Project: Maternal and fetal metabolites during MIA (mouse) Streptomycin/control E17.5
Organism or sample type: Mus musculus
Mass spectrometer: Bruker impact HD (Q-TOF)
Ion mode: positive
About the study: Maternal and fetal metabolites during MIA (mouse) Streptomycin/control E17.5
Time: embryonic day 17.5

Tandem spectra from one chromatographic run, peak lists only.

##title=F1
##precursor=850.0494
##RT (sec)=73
mz Abundance
166.0184 7.7
239.0816 8.5
246.9180 10.3
248.9148 9.8
296.9180 8.5
299.9238 8.5
431.9420 9.0
451.9449 10.6
455.4082 10.8
563.9572 9.8
808.0092 100.0
809.0003 19.8
810.0106 10.3
850.0472 47.6
//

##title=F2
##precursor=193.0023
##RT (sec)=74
mz Abundance
74.9529 12.5
107.0693 6.7
135.0418 7.5
136.9527 18.4
145.9914 6.3
146.0301 5.9
164.9884 8.6
165.0131 9.8
174.9931 15.3
181.9543 18.8
183.0006 10.2
193.0042 100.0
//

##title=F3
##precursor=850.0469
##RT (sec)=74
mz Abundance
155.0000 5.3
171.9953 5.5
236.9512 5.5
319.9280 8.9
411.9373 5.3
489.8503 5.9
563.9617 6.8
564.0108 5.9
675.9714 16.7
707.7535 5.9
801.5310 6.4
808.0031 100.0
809.0074 17.1
850.0404 62.5
//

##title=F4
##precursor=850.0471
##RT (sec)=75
mz Abundance
143.0540 7.3
239.0950 6.8
561.7278 7.1
583.9651 6.8
609.5052 7.8
655.9672 10.1
675.9879 16.4
693.9936 8.8
734.9639 8.8
765.2158 7.6
783.9858 7.1
807.9979 100.0
809.0022 11.6
850.0394 45.6
//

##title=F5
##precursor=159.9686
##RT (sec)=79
mz Abundance
90.9497 6.9
97.9678 28.6
113.9616 19.2
115.9779 12.5
116.9886 6.9
117.9390 6.9
131.9767 18.1
135.9441 3.1
140.0058 6.1
141.9599 67.2
145.0498 12.5
146.9689 9.7
150.9806 8.1
159.9684 100.0
//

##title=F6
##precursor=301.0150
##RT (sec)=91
mz Abundance
103.0723 8.9
159.0555 7.9
185.0806 7.6
186.0918 23.2
191.0171 6.9
219.0490 10.7
221.0597 100.0
222.0651 7.6
223.0523 33.1
232.0679 7.6
239.0897 6.4
252.9603 6.4
283.2438 7.1
294.0913 13.0
//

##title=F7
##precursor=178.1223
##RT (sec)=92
mz Abundance
93.0197 9.9
119.0501 25.5
136.9253 5.1
140.9590 4.7
149.0236 17.5
150.0129 31.8
150.0930 8.0
151.0308 7.7
158.9610 7.7
160.9618 8.8
167.0218 10.2
178.1241 100.0
//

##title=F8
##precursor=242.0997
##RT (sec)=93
mz Abundance
95.0865 9.3
112.0370 5.0
113.9635 5.2
125.0579 4.3
159.0097 6.4
159.9708 9.5
168.0097 7.6
169.0058 5.2
170.0623 5.5
184.0772 4.5
190.9723 5.0
206.9860 6.9
214.9321 5.2
242.1001 100.0
//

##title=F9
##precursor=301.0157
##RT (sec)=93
mz Abundance
169.0682 10.1
183.0669 3.8
184.0686 5.2
185.0833 16.9
186.0871 24.3
202.0224 4.4
202.9987 3.7
203.9566 3.8
219.0416 8.1
221.0576 100.0
222.0596 9.0
223.0550 9.4
257.9544 3.7
297.0875 4.2
//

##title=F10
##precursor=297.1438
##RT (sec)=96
mz Abundance
93.0668 9.7
136.0341 9.7
136.0614 14.3
150.0757 31.3
154.0859 9.7
175.0570 13.8
192.1031 9.7
193.1026 12.4
224.9693 19.8
235.0147 14.7
236.0326 15.7
284.1943 11.5
295.2791 18.4
297.1439 100.0
//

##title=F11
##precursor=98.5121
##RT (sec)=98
mz Abundance
87.0039 100.0
90.9458 69.6
96.0080 78.3
//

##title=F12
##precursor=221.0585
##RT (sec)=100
mz Abundance
81.0691 7.4
142.1593 8.5
155.9502 8.1
157.0061 6.6
157.1299 8.9
161.0644 8.9
163.0767 8.9
179.1862 6.3
186.0146 6.3
186.0864 44.7
199.0170 7.0
208.0869 7.0
219.1693 12.5
221.0568 100.0
//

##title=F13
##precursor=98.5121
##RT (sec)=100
mz Abundance
86.0066 22.1
87.0050 82.7
90.9474 19.2
96.0101 100.0
96.8693 29.8
96.9931 31.7
//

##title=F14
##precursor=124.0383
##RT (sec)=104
mz Abundance
86.9570 16.7
124.0408 100.0
//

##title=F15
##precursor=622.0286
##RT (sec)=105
mz Abundance
229.9288 5.0
245.0058 3.9
247.9283 4.7
265.9388 3.9
292.9213 3.6
331.9575 4.9
348.8040 3.6
351.0264 3.9
373.9607 6.3
455.9885 4.8
457.9742 5.0
540.0057 6.8
592.9073 3.7
622.0278 100.0
//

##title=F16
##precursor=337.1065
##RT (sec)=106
mz Abundance
143.1210 67.6
178.9986 75.7
205.0294 56.8
211.1334 59.5
224.0248 64.9
239.1465 89.2
255.1649 75.7
263.9078 100.0
268.9912 67.6
271.0275 86.5
306.9987 70.3
315.0516 59.5
318.2413 89.2
328.0404 75.7
//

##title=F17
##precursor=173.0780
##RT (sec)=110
mz Abundance
84.9580 10.3
122.0201 20.0
131.9274 26.2
132.0040 16.9
132.9284 7.6
139.0735 10.0
141.0127 8.3
143.9889 8.3
149.9422 7.9
150.0137 54.5
150.9665 10.3
151.9421 7.9
167.0210 6.9
173.0795 100.0
//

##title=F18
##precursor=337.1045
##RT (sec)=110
mz Abundance
91.0541 8.4
107.0727 10.0
109.0679 10.3
118.9990 8.4
177.0022 10.3
211.9644 13.8
225.0365 12.3
246.0754 11.5
259.0287 10.7
277.1518 11.1
279.1060 10.3
295.0170 10.7
311.0288 8.4
337.1065 100.0
//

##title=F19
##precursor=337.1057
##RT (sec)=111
mz Abundance
144.0496 11.4
154.9800 15.5
162.0581 10.0
178.0355 12.8
190.1052 16.9
222.9963 12.8
237.0921 11.4
245.1100 11.9
286.0434 10.5
286.1949 10.0
290.0310 11.4
300.0847 12.3
313.2158 11.4
337.1017 100.0
//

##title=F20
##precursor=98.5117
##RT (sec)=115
mz Abundance
87.0035 79.5
87.5037 11.4
96.0089 17.1
98.5121 100.0
//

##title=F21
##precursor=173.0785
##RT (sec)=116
mz Abundance
84.9570 10.2
128.9876 7.3
130.0475 9.3
130.9556 7.1
131.9260 7.9
132.0072 11.0
137.0613 7.6
149.9395 17.2
150.0137 55.1
151.9383 9.3
162.0433 7.3
166.9898 7.9
167.9484 7.3
173.0792 100.0
//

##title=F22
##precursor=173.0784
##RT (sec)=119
mz Abundance
90.9032 13.2
125.9879 16.0
128.1040 24.1
130.0400 14.6
131.9281 21.2
132.0036 17.0
148.9736 16.0
149.9401 20.3
150.0153 50.9
150.8926 14.1
151.9379 16.0
152.9644 17.0
163.0719 18.9
173.0798 100.0
//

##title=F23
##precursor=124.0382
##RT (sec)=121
mz Abundance
113.0236 15.6
113.9618 7.3
117.9439 6.4
124.0401 100.0
//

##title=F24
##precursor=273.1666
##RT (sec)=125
mz Abundance
86.0951 6.2
118.0870 4.8
197.0163 6.4
201.0781 5.7
228.0480 6.4
235.0191 4.1
238.1866 5.5
240.1089 6.2
242.0874 5.3
257.2457 4.4
273.1658 100.0
//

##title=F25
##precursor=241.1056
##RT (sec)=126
mz Abundance
152.1053 9.0
163.0102 12.9
164.0733 8.6
165.0253 7.8
165.0536 12.9
179.0815 10.2
205.0393 10.6
210.0107 10.2
214.1624 8.6
216.9783 8.2
223.0921 8.6
226.0000 8.6
227.1278 9.0
241.1048 100.0
//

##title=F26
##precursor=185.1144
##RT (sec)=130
mz Abundance
97.9649 8.0
125.0474 4.8
126.9683 4.8
131.9761 5.2
139.0731 6.8
139.9864 4.8
161.9631 8.6
163.1126 21.4
166.0883 6.4
177.9905 5.7
179.9483 5.0
181.1248 15.7
181.9457 5.5
185.1139 100.0
//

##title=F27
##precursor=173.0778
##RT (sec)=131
mz Abundance
102.9716 23.2
110.0634 14.6
113.9638 12.1
122.0192 13.6
131.9521 14.6
143.9959 23.7
147.9711 15.7
150.0141 97.0
151.0000 13.6
151.9373 26.8
159.0736 11.6
160.0515 13.6
168.9790 12.1
173.0771 100.0
//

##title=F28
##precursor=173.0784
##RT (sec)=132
mz Abundance
82.0120 9.4
131.9303 18.5
132.0017 9.1
143.9970 8.7
146.9770 10.6
148.9757 11.0
149.0260 10.2
149.9432 29.9
150.0121 48.8
151.0511 9.1
151.9396 9.4
165.0922 11.0
167.9515 18.1
173.0798 100.0
//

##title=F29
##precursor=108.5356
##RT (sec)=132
mz Abundance
87.0024 100.0
90.9485 35.2
95.0094 36.3
96.0095 30.8
//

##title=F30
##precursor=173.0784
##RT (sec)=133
mz Abundance
93.9670 6.8
97.9927 8.1
104.0087 11.1
125.9863 7.2
131.9285 13.2
131.9894 13.6
133.9288 17.9
148.9457 11.9
149.9261 11.1
149.9554 14.0
150.0125 100.0
151.9388 8.5
169.9474 8.5
173.0777 99.2
//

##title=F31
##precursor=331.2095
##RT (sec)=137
mz Abundance
84.0770 3.7
149.0589 9.8
179.9952 3.7
215.9535 4.0
219.1326 2.5
235.1205 2.2
245.0740 2.7
261.1474 2.7
266.9423 3.0
269.0455 3.3
300.2695 4.0
328.0522 2.7
329.2036 7.4
331.2085 100.0
//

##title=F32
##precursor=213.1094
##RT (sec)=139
mz Abundance
130.0885 6.0
149.9366 15.9
152.0816 6.0
162.0028 6.3
167.9527 8.1
168.0193 5.7
168.1906 14.1
170.9585 7.8
178.0186 7.2
193.0378 8.1
195.1148 6.3
200.8922 6.0
202.0510 6.9
213.1077 100.0
//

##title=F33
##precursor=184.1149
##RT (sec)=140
mz Abundance
82.0716 8.5
95.0180 15.2
97.9676 34.5
113.9610 16.0
131.9742 9.7
145.1054 8.8
159.9701 93.3
161.0968 68.3
162.1060 12.2
163.1158 19.0
178.9758 10.2
180.1107 9.3
181.0112 12.0
184.1156 100.0
//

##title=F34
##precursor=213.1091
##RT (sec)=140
mz Abundance
84.9600 6.1
143.9958 14.0
145.9538 7.0
150.0635 7.0
152.9334 7.0
156.0040 6.4
160.0289 7.3
171.9680 6.7
172.9558 6.1
182.0595 7.9
185.0152 5.8
196.0487 6.7
201.0786 8.8
213.1064 100.0
//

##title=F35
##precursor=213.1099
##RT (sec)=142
mz Abundance
92.0490 13.6
105.0309 10.9
125.9802 11.3
128.0749 8.6
149.9741 13.1
158.0092 14.9
162.0092 19.0
163.0265 11.8
163.9977 9.5
172.9673 16.3
176.0646 12.7
191.0082 14.9
202.0395 13.1
213.1074 100.0
//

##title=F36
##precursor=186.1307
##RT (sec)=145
mz Abundance
107.0499 11.6
116.0433 13.1
121.0723 15.1
123.0792 21.1
127.0946 15.5
135.0313 15.1
145.1064 27.5
146.1091 11.6
150.9661 12.4
161.9642 14.7
163.1159 100.0
164.1123 14.3
181.9507 12.7
186.1328 28.3
//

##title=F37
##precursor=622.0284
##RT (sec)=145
mz Abundance
254.9281 5.2
294.0158 6.1
326.9947 5.0
355.0074 5.3
371.9653 4.9
373.9647 6.8
394.9751 5.0
476.0125 8.3
540.0088 13.7
554.0199 5.2
558.0236 8.8
565.3994 5.8
581.9750 5.0
622.0294 100.0
//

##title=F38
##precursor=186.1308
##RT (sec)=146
mz Abundance
75.0247 9.1
93.0385 8.7
100.9890 12.9
111.0443 10.3
123.1242 10.3
127.0896 14.5
128.9341 10.6
144.9878 8.4
145.0935 8.0
145.1093 12.2
146.9614 9.9
163.1127 100.0
164.0635 24.0
182.1223 14.5
//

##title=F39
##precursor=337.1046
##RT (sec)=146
mz Abundance
121.0667 9.4
140.1473 10.7
172.9545 14.1
181.9653 17.1
191.0445 14.1
242.0302 11.1
256.9398 9.0
261.9070 9.0
307.1773 8.1
315.0159 9.0
333.1643 8.5
335.1385 9.0
335.2368 9.0
337.1007 100.0
//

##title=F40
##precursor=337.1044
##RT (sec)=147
mz Abundance
116.9843 9.2
129.0909 9.2
151.1034 12.1
174.9122 8.8
176.9410 9.5
190.9600 9.9
247.0092 8.8
284.0919 10.3
294.1162 15.4
296.0069 9.2
297.1030 11.7
303.1949 8.4
333.1403 8.4
337.1046 100.0
//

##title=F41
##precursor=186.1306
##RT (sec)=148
mz Abundance
107.0483 18.8
121.1032 13.9
125.0619 11.0
127.0945 20.0
128.0980 19.2
142.9611 11.0
143.0899 13.1
145.1046 19.6
146.1061 12.7
146.9996 13.1
163.1139 100.0
181.1236 55.5
181.9542 17.6
186.1286 33.5
//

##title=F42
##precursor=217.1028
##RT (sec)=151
mz Abundance
87.0374 15.6
98.0699 10.4
145.0183 11.3
147.0085 9.4
158.9941 17.9
170.9737 15.6
191.9754 11.8
192.9998 10.9
194.9426 11.3
195.7748 10.9
196.0551 12.7
215.0154 10.4
215.1057 12.7
217.1031 100.0
//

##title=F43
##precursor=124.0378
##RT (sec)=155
mz Abundance
78.0333 5.8
99.9481 5.8
113.9637 15.1
124.0396 100.0
//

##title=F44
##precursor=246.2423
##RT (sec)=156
mz Abundance
98.9863 7.2
120.0832 5.1
126.1275 5.9
149.0189 3.5
157.9869 5.6
184.2037 4.3
187.0549 4.8
191.0185 6.1
198.9707 8.5
205.9836 6.4
216.9521 5.1
222.9220 4.8
228.2333 5.3
246.2430 100.0
//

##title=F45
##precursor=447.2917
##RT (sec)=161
mz Abundance
166.0487 9.2
197.1149 9.2
213.0383 9.2
233.1086 11.2
250.0033 10.0
269.0376 11.2
273.1198 8.8
342.9373 13.3
376.9048 9.6
387.0198 9.6
399.2090 11.2
408.1270 12.0
445.3076 13.3
447.2937 100.0
//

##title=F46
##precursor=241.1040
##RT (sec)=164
mz Abundance
138.0921 5.9
170.9141 8.1
172.9464 5.1
176.0162 5.9
183.0760 10.3
200.0871 10.7
206.9281 5.9
219.0167 12.1
227.9359 11.8
241.1032 100.0
//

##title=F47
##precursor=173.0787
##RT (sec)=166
mz Abundance
90.9038 14.1
99.0824 14.5
104.0077 11.2
122.0221 10.8
131.9302 25.7
133.1012 10.8
148.9738 10.4
149.0293 12.9
149.9434 21.3
150.0183 39.0
151.0113 10.8
151.9281 10.8
169.9523 12.9
173.0792 100.0
//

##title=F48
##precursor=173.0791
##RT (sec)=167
mz Abundance
84.9592 15.7
130.9657 9.2
131.9288 31.5
132.0039 11.4
148.9702 4.4
149.9412 11.0
149.9677 12.5
150.0145 81.0
150.9432 10.3
151.0195 8.1
167.9525 25.3
169.0013 16.5
173.0787 100.0
//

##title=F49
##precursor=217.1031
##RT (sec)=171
mz Abundance
97.9909 9.4
133.9200 12.0
133.9684 4.7
146.9796 12.9
169.9445 6.0
174.9451 12.9
175.0392 8.6
177.0203 9.0
183.1406 11.6
193.0031 9.0
193.9929 10.3
200.1313 8.6
209.0384 11.2
217.1054 100.0
//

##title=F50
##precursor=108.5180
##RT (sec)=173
mz Abundance
85.0061 23.3
86.0066 22.4
87.0049 100.0
90.9490 29.3
96.0076 24.1
99.9532 26.7
//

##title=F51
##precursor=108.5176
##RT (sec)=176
mz Abundance
87.0029 100.0
96.0122 97.0
99.9493 17.8
105.0144 27.7
//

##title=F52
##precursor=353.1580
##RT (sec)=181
mz Abundance
101.0624 7.8
196.9794 7.8
201.9743 7.8
246.9816 9.7
254.9562 18.1
255.0139 11.0
261.0995 7.4
265.0751 9.4
283.0359 7.8
290.9498 7.8
307.0194 17.8
350.1271 8.1
351.1767 8.4
353.1556 100.0
//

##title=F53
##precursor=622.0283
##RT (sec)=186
mz Abundance
251.0290 7.6
268.9500 6.0
413.9796 6.2
415.9750 6.5
441.4749 9.1
466.4485 6.5
489.4037 6.7
502.9381 7.0
540.0214 11.5
548.4282 8.4
552.0863 5.8
588.9223 6.5
592.9360 6.4
622.0308 100.0
//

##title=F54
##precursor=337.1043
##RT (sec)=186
mz Abundance
207.0688 9.2
228.8734 9.9
230.8374 8.5
268.9740 11.0
273.1125 16.2
281.9833 9.9
282.9465 8.5
290.0051 12.1
307.1297 8.1
312.8392 7.7
317.1358 13.6
335.1289 7.7
335.2123 19.8
337.1051 100.0
//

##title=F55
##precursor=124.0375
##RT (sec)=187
mz Abundance
78.0342 5.3
90.5249 8.0
124.0390 100.0
//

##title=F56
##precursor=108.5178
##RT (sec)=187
mz Abundance
87.0032 73.7
88.0267 18.1
98.4874 17.1
98.5121 100.0
99.2891 19.0
100.0173 11.2
//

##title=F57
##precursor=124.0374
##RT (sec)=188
mz Abundance
112.0301 6.1
113.0145 5.6
113.9621 4.0
116.9647 5.4
121.0169 4.2
124.0392 100.0
//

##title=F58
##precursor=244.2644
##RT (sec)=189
mz Abundance
93.0152 5.9
113.0085 5.9
160.9901 4.4
169.0072 9.6
170.9558 4.8
176.9864 4.4
183.9397 4.8
193.0014 3.7
209.1198 5.9
214.9404 7.4
226.2680 5.4
227.2635 6.5
241.0280 5.7
244.2605 100.0
//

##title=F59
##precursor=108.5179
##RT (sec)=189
mz Abundance
84.5043 10.1
87.0005 7.9
89.5054 7.6
96.0100 17.4
97.5144 30.4
98.5109 100.0
99.1533 4.1
//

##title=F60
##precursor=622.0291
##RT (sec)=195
mz Abundance
132.0888 4.9
135.0122 7.6
244.9339 6.6
246.9218 5.6
291.9390 5.1
329.9612 6.7
350.9613 8.6
414.9767 6.4
416.9901 4.7
455.9835 7.3
540.0299 8.3
558.0110 9.1
565.4886 5.9
622.0283 100.0
//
